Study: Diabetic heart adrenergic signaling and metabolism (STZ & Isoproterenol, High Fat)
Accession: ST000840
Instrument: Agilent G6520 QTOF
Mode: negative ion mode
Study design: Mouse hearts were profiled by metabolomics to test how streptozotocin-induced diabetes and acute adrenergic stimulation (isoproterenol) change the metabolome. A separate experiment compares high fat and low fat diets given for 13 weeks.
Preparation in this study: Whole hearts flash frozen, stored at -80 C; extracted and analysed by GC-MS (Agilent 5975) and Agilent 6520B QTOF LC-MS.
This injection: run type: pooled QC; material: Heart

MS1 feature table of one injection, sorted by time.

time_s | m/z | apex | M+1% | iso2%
246 | 573.393 | 1.7e3 | - | -
246 | 1038.774 | 1.7e3 | - | -
246 | 575.429 | 1.6e3 | - | -
246 | 355.164 | 1.4e3 | - | -
247 | 363.309 | 3.7e3 | - | -
247 | 760.465 | 2.3e3 | - | -
248 | 1082.744 | 2.4e3 | 82 | -
248 | 533.436 | 2.3e3 | - | -
248 | 555.416 | 2.0e3 | - | -
248 | 874.507 | 1.5e3 | - | -
248 | 335.207 | 1.4e3 | - | -
248 | 1010.747 | 1.0e3 | - | -
249 | 394.277 | 2.9e3 | - | -
249 | 433.264 | 2.2e3 | - | -
249 | 852.529 | 2.1e3 | - | -
249 | 561.463 | 1.8e3 | - | -
249 | 767.502 | 1.2e3 | - | -
249 | 531.418 | 1.1e3 | - | -
249 | 536.287 | 1.0e3 | - | -
249 | 635.187 | 8.6e2 | - | -
250 | 101.018 | 2.1e3 | - | -
250 | 353.198 | 1.6e3 | - | -
250 | 325.190 | 1.3e3 | - | -
250 | 364.316 | 1.0e3 | - | -
251 | 557.267 | 3.1e3 | 27 | -
251 | 174.021 | 2.9e3 | - | -
251 | 1174.181 | 2.1e3 | 47 | -
251 | 897.602 | 1.8e3 | 65 | -
251 | 609.352 | 1.8e3 | 50 | -
251 | 176.029 | 1.6e3 | - | -
251 | 205.184 | 1.3e3 | - | -
251 | 475.273 | 9.9e2 | - | -
251 | 839.512 | 8.5e2 | - | -
251 | 805.512 | 8.5e2 | - | -
252 | 467.300 | 3.1e3 | 33 | -
252 | 877.542 | 1.7e3 | - | -
252 | 661.372 | 1.7e3 | 42 | -
252 | 210.065 | 1.6e3 | - | -
252 | 862.525 | 9.7e2 | - | -
252 | 537.300 | 9.5e2 | - | -
253 | 876.541 | 2.9e3 | 62 | -
253 | 95.008 | 1.8e3 | - | -
253 | 240.191 | 1.8e3 | - | -
253 | 243.197 | 1.6e3 | - | -
253 | 853.533 | 9.8e2 | - | -
254 | 535.284 | 3.2e3 | - | -
254 | 294.202 | 2.2e3 | - | -
254 | 333.256 | 1.1e3 | - | -
254 | 154.938 | 9.0e2 | - | -
255 | 247.158 | 4.4e3 | 26 | -
255 | 850.529 | 2.6e3 | 63 | -
255 | 138.012 | 9.5e2 | - | -
256 | 271.215 | 3.9e3 | 24 | -
256 | 156.055 | 3.0e3 | - | -
256 | 85.024 | 2.9e3 | - | -
256 | 1148.168 | 1.1e3 | 44 | -
256 | 479.160 | 8.9e2 | - | -
257 | 447.117 | 4.0e3 | 25 | -
257 | 198.064 | 3.8e3 | - | -
257 | 406.141 | 3.3e3 | 42 | -
257 | 531.252 | 2.6e3 | 37 | -
257 | 599.209 | 2.5e3 | 59 | 31
257 | 512.287 | 2.2e3 | - | -
257 | 533.269 | 1.7e3 | 44 | -
257 | 332.255 | 1.6e3 | - | -
257 | 352.314 | 1.5e3 | - | -
257 | 923.590 | 1.1e3 | - | -
257 | 359.104 | 8.9e2 | - | -
258 | 124.000 | 1.8e3 | - | -
258 | 235.158 | 1.6e3 | - | -
258 | 120.030 | 1.1e3 | - | -
258 | 322.230 | 1.0e3 | - | -
258 | 439.271 | 9.7e2 | - | -
259 | 233.142 | 1.5e3 | - | -
259 | 567.225 | 9.6e2 | - | -
260 | 172.948 | 1.2e3 | - | -
260 | 555.136 | 9.0e2 | - | -
262 | 271.092 | 1.9e3 | - | -
262 | 359.206 | 1.9e3 | - | -
262 | 1037.038 | 1.8e3 | - | -
262 | 168.014 | 1.1e3 | - | -
262 | 616.438 | 8.6e2 | 62 | -
263 | 109.022 | 4.1e3 | - | -
263 | 224.053 | 1.6e3 | - | -
263 | 923.606 | 1.5e3 | - | -
263 | 407.137 | 1.5e3 | - | -
263 | 305.078 | 1.2e3 | - | -
263 | 190.978 | 8.8e2 | - | -
263 | 247.039 | 8.5e2 | - | -
264 | 317.198 | 4.7e3 | 25 | -
264 | 805.525 | 8.6e2 | - | -
265 | 449.130 | 1.1e3 | - | -
265 | 247.964 | 8.5e2 | - | -
266 | 118.069 | 3.3e3 | - | -
266 | 211.068 | 1.9e3 | - | -
266 | 618.453 | 1.7e3 | - | -
266 | 211.158 | 1.6e3 | - | -
266 | 332.251 | 1.5e3 | - | -
266 | 361.222 | 1.3e3 | - | -
268 | 299.187 | 2.6e3 | - | -
